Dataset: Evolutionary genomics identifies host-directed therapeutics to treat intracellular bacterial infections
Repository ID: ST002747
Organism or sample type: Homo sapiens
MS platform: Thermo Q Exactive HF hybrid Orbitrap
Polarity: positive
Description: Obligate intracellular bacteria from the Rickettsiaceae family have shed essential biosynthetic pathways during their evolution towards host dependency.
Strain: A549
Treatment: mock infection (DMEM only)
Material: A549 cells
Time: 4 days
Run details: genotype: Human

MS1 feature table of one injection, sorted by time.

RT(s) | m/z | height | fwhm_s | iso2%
484 | 87.0793 | 2.8e5 | 3 | -
484 | 248.0670 | 2.7e5 | 5 | -
484 | 129.0659 | 2.7e5 | 3 | -
485 | 135.0955 | 2.7e6 | 3 | -
485 | 344.1466 | 1.5e6 | 3 | -
485 | 247.1287 | 1.3e6 | 3 | -
485 | 283.1284 | 3.3e5 | 3 | -
485 | 132.5043 | 3.3e5 | 2 | -
485 | 716.7358 | 3.1e5 | 3 | -
485 | 131.6507 | 3.0e5 | 4 | -
485 | 237.0901 | 2.6e5 | 4 | -
485 | 217.1293 | 7.6e5 | 3 | -
485 | 189.1233 | 4.7e5 | 3 | -
485 | 77.0389 | 3.9e5 | 3 | -
485 | 214.1084 | 2.6e5 | 5 | -
485 | 303.1368 | 2.6e5 | 4 | -
486 | 260.1603 | 9.2e5 | 3 | -
486 | 282.1423 | 6.8e5 | 3 | -
486 | 251.0859 | 4.0e5 | 5 | -
486 | 91.0520 | 3.6e5 | 3 | -
486 | 496.8155 | 3.3e5 | 3 | -
486 | 724.3762 | 3.1e5 | 5 | -
486 | 205.0250 | 2.8e5 | 6 | -
486 | 306.1559 | 1.8e6 | 3 | -
486 | 92.0675 | 1.5e6 | 3 | -
486 | 205.1182 | 1.3e6 | 3 | -
486 | 134.1002 | 8.6e5 | 3 | -
486 | 142.9480 | 7.2e5 | 4 | -
486 | 358.1258 | 5.9e5 | 3 | -
486 | 466.1639 | 5.8e5 | 3 | -
486 | 227.1001 | 5.7e5 | 2 | -
486 | 351.0685 | 5.5e5 | 3 | -
486 | 805.9472 | 3.8e5 | 3 | -
486 | 284.1602 | 3.2e5 | 8 | -
486 | 534.2724 | 3.1e5 | 2 | -
486 | 365.1342 | 3.0e5 | 4 | -
486 | 393.2491 | 2.7e5 | 3 | -
486 | 808.9256 | 2.4e5 | 4 | -
486 | 93.3266 | 2.3e5 | 3 | -
486 | 187.1076 | 2.2e6 | 11 | -
486 | 359.2034 | 5.4e5 | 3 | -
486 | 216.0957 | 4.2e5 | 4 | -
486 | 797.4339 | 2.4e5 | 5 | -
486 | 357.2127 | 2.3e5 | 3 | -
487 | 100.0757 | 1.9e6 | 11 | -
487 | 91.0588 | 1.3e6 | 2 | -
487 | 511.2871 | 9.4e5 | 3 | -
487 | 77.0390 | 3.6e5 | 3 | -
487 | 533.2692 | 1.3e6 | 3 | -
487 | 209.0895 | 1.1e6 | 5 | -
487 | 198.0872 | 1.0e6 | 3 | -
487 | 116.0706 | 1.0e6 | 12 | -
487 | 102.1277 | 8.3e5 | 14 | -
487 | 389.2390 | 7.3e5 | 3 | -
487 | 555.2505 | 4.8e5 | 3 | -
487 | 254.1109 | 3.1e5 | 3 | -
487 | 379.2230 | 3.0e5 | 2 | -
487 | 492.2597 | 2.5e5 | 5 | -
487 | 214.9803 | 2.4e5 | 4 | -
487 | 750.3747 | 2.3e5 | 3 | -
488 | 164.9299 | 5.9e5 | 15 | -
488 | 642.3693 | 5.1e5 | 5 | -
488 | 268.1265 | 4.7e5 | 3 | -
488 | 653.8615 | 3.2e5 | 5 | -
488 | 291.1424 | 2.4e5 | 3 | -
488 | 246.1447 | 9.9e5 | 3 | -
488 | 142.9480 | 7.1e5 | 10 | -
488 | 80.9478 | 4.5e5 | 7 | -
488 | 361.2442 | 2.8e5 | 6 | -
488 | 819.4164 | 2.6e5 | 3 | -
489 | 273.0122 | 3.4e5 | 7 | -
489 | 331.2085 | 2.4e5 | 5 | -
489 | 214.1051 | 2.7e5 | 13 | -
489 | 196.1589 | 2.7e5 | 20 | -
490 | 327.0797 | 1.7e6 | 3 | -
490 | 349.0616 | 8.5e5 | 3 | -
490 | 148.0604 | 6.8e5 | 2 | -
490 | 433.7456 | 6.7e5 | 5 | -
490 | 281.1130 | 3.0e5 | 3 | -
490 | 370.1540 | 2.3e5 | 3 | -
490 | 100.0757 | 1.7e6 | 4 | -
490 | 186.0097 | 8.7e5 | 3 | -
490 | 292.1758 | 8.2e5 | 3 | -
490 | 132.1019 | 7.4e5 | 6 | -
490 | 184.0580 | 6.0e5 | 7 | -
490 | 371.0435 | 4.7e5 | 3 | -
490 | 419.2432 | 4.3e5 | 6 | -
490 | 653.3600 | 4.1e5 | 4 | -
490 | 188.0067 | 3.8e5 | 2 | -
490 | 300.0840 | 2.9e5 | 3 | -
490 | 314.1707 | 2.6e5 | 12 | -
491 | 214.0799 | 5.4e5 | 6 | -
491 | 185.1002 | 9.3e5 | 4 | 7
491 | 127.1232 | 7.5e5 | 4 | -
491 | 350.2196 | 6.6e5 | 4 | -
491 | 207.0822 | 3.8e5 | 3 | -
492 | 64.0159 | 2.2e6 | 4 | -
492 | 90.9766 | 8.7e5 | 3 | -
492 | 226.9512 | 4.0e5 | 5 | -
492 | 279.1007 | 2.3e5 | 5 | -
492 | 200.1756 | 1.5e6 | 4 | -
492 | 260.1603 | 1.3e6 | 4 | -
492 | 260.1716 | 6.0e5 | 5 | -
492 | 214.1005 | 5.6e5 | 24 | -
493 | 83.0603 | 7.1e5 | 2 | -
493 | 77.0390 | 3.8e5 | 7 | -
493 | 193.0641 | 3.5e5 | 3 | -
494 | 515.2185 | 6.1e5 | 5 | -
494 | 263.0735 | 3.5e5 | 4 | -
494 | 239.1000 | 2.9e6 | 5 | -
494 | 74.0600 | 2.5e6 | 1 | -
494 | 74.0964 | 2.0e6 | 7 | -
494 | 189.1232 | 1.9e6 | 3 | -
494 | 64.0159 | 1.5e6 | 4 | -
494 | 83.0603 | 1.2e6 | 3 | -
494 | 134.0971 | 7.5e5 | 2 | -
494 | 359.2650 | 6.9e5 | 4 | -
494 | 457.2443 | 5.1e5 | 3 | -
494 | 186.1487 | 4.3e5 | 3 | -
494 | 206.1021 | 4.0e5 | 4 | -
494 | 268.1264 | 3.8e5 | 3 | -
494 | 331.1974 | 3.1e5 | 3 | -
494 | 237.0900 | 2.7e5 | 2 | -
494 | 246.1446 | 1.2e6 | 3 | -
494 | 197.0895 | 5.7e5 | 3 | -
494 | 231.0546 | 4.3e5 | 3 | -
495 | 175.1076 | 2.3e6 | 3 | -
495 | 164.0293 | 1.9e6 | 4 | -
495 | 389.2140 | 9.7e5 | 3 | -
495 | 318.1659 | 7.0e5 | 3 | -
495 | 579.2956 | 4.7e5 | 5 | -
495 | 305.0693 | 4.7e5 | 3 | -
495 | 84.0444 | 4.1e5 | 4 | -
495 | 142.0473 | 3.7e5 | 3 | -
495 | 340.1477 | 3.5e5 | 3 | -
495 | 100.0757 | 1.8e6 | 6 | -
495 | 135.1015 | 7.3e5 | 26 | -
495 | 382.2444 | 3.4e5 | 3 | -
495 | 329.2181 | 2.7e5 | 5 | -
495 | 292.1265 | 2.5e5 | 6 | -
496 | 123.0552 | 3.0e6 | 4 | -
496 | 269.1606 | 1.6e6 | 4 | -
496 | 156.9636 | 8.8e5 | 6 | -
496 | 298.0037 | 2.8e5 | 5 | -
496 | 335.0946 | 2.9e6 | 3 | -
496 | 74.0964 | 2.0e6 | 6 | -
496 | 406.1316 | 1.6e6 | 3 | -
496 | 342.1657 | 7.4e5 | 8 | -
496 | 132.1018 | 7.1e5 | 56 | -
496 | 332.1214 | 5.2e5 | 3 | -
496 | 373.2807 | 4.2e5 | 3 | -
496 | 70.0652 | 4.2e5 | 4 | -
496 | 203.1137 | 3.3e5 | 3 | -
496 | 291.0820 | 3.3e5 | 3 | -
496 | 384.1498 | 3.2e5 | 3 | -
496 | 314.1375 | 2.9e5 | 3 | -
496 | 407.2400 | 2.5e5 | 3 | -
496 | 290.1819 | 2.4e5 | 4 | -
497 | 195.0796 | 1.2e6 | 3 | -
497 | 330.1393 | 6.1e5 | 3 | -
497 | 174.0893 | 2.7e5 | 3 | -
497 | 291.0947 | 2.7e5 | 3 | -
497 | 270.1446 | 2.1e6 | 7 | -
497 | 279.6859 | 6.2e5 | 4 | -
497 | 262.1282 | 5.8e5 | 4 | -
497 | 244.1290 | 6.5e5 | 4 | -
497 | 130.0610 | 3.1e5 | 3 | -
498 | 278.1166 | 9.9e5 | 3 | -
498 | 269.1117 | 9.8e5 | 4 | -
498 | 316.2341 | 7.0e5 | 4 | -
498 | 590.2902 | 4.1e5 | 4 | -
498 | 330.1656 | 3.0e5 | 3 | -
499 | 568.3085 | 2.1e6 | 3 | 6
499 | 156.0928 | 1.1e6 | 3 | 6
499 | 112.0869 | 5.1e5 | 5 | -
500 | 90.0549 | 1.0e6 | 9 | -
500 | 430.3020 | 8.7e5 | 4 | -
500 | 223.0746 | 3.5e5 | 3 | -
500 | 391.2365 | 2.4e5 | 4 | -
500 | 345.1877 | 5.4e5 | 3 | 12
500 | 400.2187 | 3.9e5 | 3 | -
500 | 255.0949 | 3.3e5 | 3 | -
500 | 657.2342 | 2.7e5 | 10 | -
500 | 144.0113 | 2.5e5 | 4 | -
500 | 422.2012 | 2.4e5 | 3 | -
500 | 74.0964 | 1.8e6 | 2 | -
500 | 311.1234 | 1.5e6 | 4 | -
500 | 183.0739 | 9.6e5 | 3 | -
500 | 76.0215 | 5.1e5 | 4 | -
500 | 601.3340 | 4.5e5 | 8 | -
500 | 223.0121 | 4.4e5 | 4 | -
500 | 116.0164 | 3.7e5 | 4 | -
500 | 401.2868 | 2.6e5 | 4 | -
500 | 401.2024 | 2.5e5 | 5 | -
501 | 608.3511 | 2.3e6 | 3 | -
501 | 100.0756 | 1.9e6 | 4 | -
501 | 76.0392 | 9.0e5 | 1 | -
501 | 214.0799 | 7.3e5 | 16 | -
501 | 157.1699 | 4.8e5 | 4 | -
501 | 371.1922 | 3.9e5 | 3 | -
501 | 297.1079 | 4.4e5 | 3 | -
501 | 373.2555 | 3.8e5 | 4 | -
501 | 77.0390 | 3.3e5 | 6 | -
502 | 100.0759 | 1.6e6 | 2 | -
502 | 214.0848 | 1.1e6 | 2 | -
502 | 304.1614 | 2.3e5 | 3 | -
502 | 204.0437 | 1.2e6 | 3 | -
502 | 265.1214 | 1.1e6 | 3 | -
502 | 84.0807 | 1.0e6 | 2 | -
502 | 232.1653 | 7.6e5 | 5 | -
502 | 300.1915 | 5.4e5 | 4 | -
502 | 333.1053 | 4.4e5 | 4 | -
502 | 227.1001 | 3.9e5 | 3 | -
502 | 368.2289 | 3.8e5 | 3 | -
502 | 104.0705 | 2.5e5 | 26 | -
503 | 201.0302 | 1.2e6 | 5 | -
503 | 639.3277 | 1.1e6 | 3 | 8
503 | 362.1377 | 6.7e5 | 3 | -
503 | 326.1820 | 3.6e5 | 3 | -
503 | 274.1507 | 3.2e5 | 3 | -
503 | 863.9592 | 2.8e5 | 4 | -
503 | 303.1660 | 2.3e5 | 5 | -
503 | 304.1502 | 2.3e5 | 6 | -
503 | 456.3177 | 8.2e5 | 3 | -
503 | 120.0031 | 6.8e5 | 5 | -
503 | 136.0617 | 5.5e5 | 27 | -
503 | 383.1898 | 4.6e5 | 3 | -
503 | 648.3490 | 2.8e5 | 3 | -
504 | 393.2494 | 3.5e5 | 3 | -
504 | 247.1286 | 2.6e6 | 3 | -
504 | 74.0964 | 1.8e6 | 5 | -
504 | 246.1558 | 1.5e6 | 4 | -
504 | 250.0854 | 2.6e5 | 3 | -
504 | 410.2631 | 2.2e5 | 4 | -
505 | 93.0738 | 2.7e6 | 5 | -
505 | 257.1731 | 6.1e5 | 4 | -
505 | 269.1125 | 5.0e5 | 3 | -
505 | 459.1820 | 3.4e5 | 3 | -
505 | 302.1359 | 3.4e5 | 4 | -
505 | 401.2142 | 5.6e5 | 4 | -
505 | 258.1097 | 4.8e5 | 4 | -
505 | 186.0759 | 3.1e5 | 3 | -
505 | 316.2341 | 2.3e5 | 4 | -
506 | 422.1054 | 2.1e6 | 4 | 7
506 | 789.2739 | 1.7e6 | 3 | 9
506 | 204.0864 | 9.5e5 | 3 | -
506 | 101.5311 | 5.1e5 | 4 | -
506 | 757.7042 | 5.1e5 | 4 | -
506 | 77.0390 | 4.2e5 | 11 | -
506 | 101.5333 | 3.7e5 | 4 | -
506 | 401.1762 | 2.6e6 | 3 | 4
506 | 268.1265 | 1.8e6 | 3 | -
506 | 222.0970 | 1.3e6 | 3 | -
506 | 366.1392 | 5.7e5 | 3 | -
506 | 138.0548 | 5.1e5 | 3 | -
506 | 651.2691 | 3.8e5 | 3 | -
506 | 629.2870 | 3.1e5 | 3 | -
506 | 144.0654 | 2.9e5 | 5 | -
506 | 180.0866 | 2.6e5 | 5 | -
506 | 226.2163 | 2.5e5 | 27 | -
507 | 142.0974 | 2.8e6 | 3 | -
507 | 74.0964 | 1.9e6 | 4 | -
507 | 114.0662 | 1.3e6 | 16 | -
507 | 162.0760 | 1.0e6 | 4 | -
507 | 262.1759 | 3.9e5 | 4 | -
507 | 758.7057 | 3.4e5 | 4 | -
507 | 124.0869 | 3.2e5 | 3 | -
507 | 198.1764 | 2.9e5 | 74 | -
507 | 264.1011 | 2.9e5 | 3 | -
507 | 96.0443 | 2.8e5 | 5 | -
507 | 284.1840 | 2.7e5 | 7 | -
507 | 459.9608 | 2.4e5 | 3 | -
507 | 362.0859 | 2.4e5 | 6 | -
507 | 300.1551 | 2.4e5 | 12 | -
507 | 340.1975 | 2.3e5 | 3 | -
507 | 387.2712 | 3.3e5 | 4 | -
507 | 359.2399 | 2.5e5 | 3 | -
507 | 95.0491 | 7.3e5 | 32 | -
507 | 214.1015 | 6.2e5 | 13 | -
507 | 241.6577 | 4.8e5 | 5 | -
507 | 365.1050 | 3.0e5 | 3 | -
508 | 317.1817 | 2.8e6 | 3 | -
508 | 310.1394 | 1.9e6 | 3 | -
508 | 332.1213 | 9.1e5 | 3 | -
508 | 252.1439 | 6.2e5 | 4 | -
508 | 416.2863 | 4.1e5 | 4 | -
508 | 87.0917 | 2.6e5 | 5 | -
508 | 184.9853 | 2.5e5 | 13 | -
509 | 316.1502 | 4.0e5 | 3 | -
509 | 164.9299 | 3.3e5 | 9 | -
509 | 213.0844 | 1.1e6 | 2 | -
509 | 274.1394 | 8.2e5 | 3 | -
509 | 267.0950 | 6.9e5 | 2 | -
509 | 265.0893 | 4.3e5 | 3 | -
510 | 88.1121 | 2.5e5 | 30 | -
510 | 214.0772 | 6.2e5 | 28 | -
510 | 100.0756 | 2.0e6 | 16 | -
511 | 375.2386 | 1.2e6 | 3 | -
511 | 287.2439 | 7.1e5 | 4 | -
511 | 474.2668 | 4.5e5 | 3 | -
511 | 632.3125 | 3.9e5 | 5 | -
511 | 418.2089 | 3.0e5 | 3 | -
511 | 214.0737 | 2.7e5 | 26 | -
511 | 479.7642 | 2.6e5 | 3 | -
511 | 373.2079 | 8.6e5 | 3 | -
511 | 315.1660 | 2.5e5 | 3 | -
512 | 175.1026 | 1.1e6 | 2 | -
512 | 218.0671 | 1.2e6 | 3 | -
512 | 188.0350 | 7.6e5 | 3 | -
512 | 391.1631 | 6.8e5 | 3 | -
512 | 339.1493 | 5.2e5 | 3 | -
512 | 81.0639 | 4.4e5 | 3 | -
512 | 172.0907 | 3.2e5 | 3 | -
512 | 342.1663 | 3.0e5 | 4 | -
512 | 246.1557 | 3.0e5 | 4 | -
512 | 361.1311 | 2.9e5 | 3 | -
512 | 106.0800 | 2.7e5 | 3 | -
512 | 191.0537 | 2.6e5 | 3 | -
512 | 444.2562 | 2.3e5 | 3 | -
513 | 195.0790 | 2.2e6 | 3 | -
513 | 173.0922 | 2.2e6 | 5 | -
513 | 212.0591 | 1.7e6 | 3 | -
513 | 287.1170 | 1.7e6 | 4 | 4
513 | 304.1613 | 1.4e6 | 3 | -
513 | 169.0719 | 1.4e6 | 3 | -
513 | 346.1935 | 1.3e6 | 2 | -
513 | 244.1290 | 1.2e6 | 6 | -
513 | 156.0705 | 1.1e6 | 3 | -
513 | 107.0863 | 1.0e6 | 4 | -
513 | 368.1755 | 7.9e5 | 2 | -
513 | 225.0844 | 6.2e5 | 4 | -
513 | 341.1817 | 5.8e5 | 8 | -
513 | 170.0784 | 3.8e5 | 4 | -
513 | 579.2273 | 3.0e5 | 3 | -
513 | 557.2457 | 2.9e5 | 3 | -
513 | 838.1292 | 2.8e5 | 3 | -
513 | 676.3694 | 2.8e5 | 4 | -
513 | 168.0655 | 2.7e5 | 3 | -
513 | 75.0301 | 2.7e5 | 3 | -
513 | 76.0362 | 2.3e5 | 3 | -
513 | 286.1506 | 1.0e6 | 2 | -
513 | 359.2649 | 4.7e5 | 4 | -
513 | 327.1661 | 3.8e5 | 7 | -
513 | 345.2494 | 3.7e5 | 3 | -
513 | 264.1188 | 3.7e5 | 3 | -
513 | 229.1181 | 3.3e5 | 9 | -
513 | 232.1564 | 2.8e5 | 3 | -
513 | 593.3194 | 2.5e5 | 3 | -
513 | 88.0694 | 1.6e6 | 1 | -
513 | 84.0444 | 1.4e6 | 1 | -
513 | 156.1495 | 8.2e5 | 4 | -
513 | 267.1085 | 5.1e5 | 3 | -
513 | 385.2554 | 3.8e5 | 9 | -
514 | 325.2036 | 2.7e6 | 2 | -
514 | 231.0975 | 2.7e6 | 3 | -
514 | 347.1857 | 1.1e6 | 2 | -
514 | 320.1723 | 1.1e6 | 2 | -
514 | 342.1548 | 4.6e5 | 4 | -
514 | 315.2024 | 4.1e5 | 4 | -
514 | 324.1974 | 3.2e5 | 2 | -
514 | 334.1904 | 3.8e5 | 3 | -
514 | 225.1686 | 3.1e5 | 2 | -
515 | 84.0444 | 2.8e6 | 2 | -
515 | 232.1289 | 1.2e6 | 3 | -
515 | 320.1589 | 5.9e5 | 2 | -
515 | 254.1109 | 3.0e5 | 2 | -
515 | 214.1082 | 2.3e5 | 3 | -
515 | 87.0632 | 2.2e6 | 4 | -
515 | 106.1023 | 1.7e6 | 3 | -
515 | 303.2080 | 1.6e6 | 3 | -
515 | 153.1050 | 1.4e6 | 4 | -
515 | 173.0835 | 1.0e6 | 3 | -
515 | 303.1448 | 1.0e6 | 4 | -
515 | 325.1900 | 9.7e5 | 3 | -
515 | 298.1769 | 8.6e5 | 2 | -
515 | 150.0951 | 6.5e5 | 4 | -
515 | 133.0686 | 5.2e5 | 4 | -
515 | 216.0946 | 4.8e5 | 39 | -
515 | 246.1445 | 4.6e5 | 3 | -
515 | 148.0736 | 4.2e5 | 3 | -
515 | 101.0709 | 4.1e5 | 3 | -
515 | 157.0630 | 3.4e5 | 3 | -
515 | 302.2016 | 3.2e5 | 2 | -
515 | 530.2192 | 3.1e5 | 3 | -
515 | 399.1871 | 2.3e5 | 5 | -
515 | 159.0303 | 2.3e5 | 3 | -
515 | 105.0960 | 2.2e5 | 3 | -
515 | 104.1069 | 2.6e6 | 1 | -
515 | 384.1495 | 2.3e6 | 4 | -
515 | 535.2503 | 1.3e6 | 3 | -
515 | 248.1128 | 1.3e6 | 2 | -
515 | 198.1236 | 6.7e5 | 4 | -
515 | 366.1391 | 5.3e5 | 3 | -
515 | 156.0791 | 5.1e5 | 3 | -
515 | 190.0636 | 5.0e5 | 3 | -
515 | 86.0569 | 2.4e5 | 3 | -
515 | 102.0549 | 2.3e5 | 5 | -
516 | 291.1182 | 4.4e5 | 3 | -
516 | 77.0390 | 3.8e5 | 4 | -
516 | 431.1923 | 8.2e5 | 2 | -
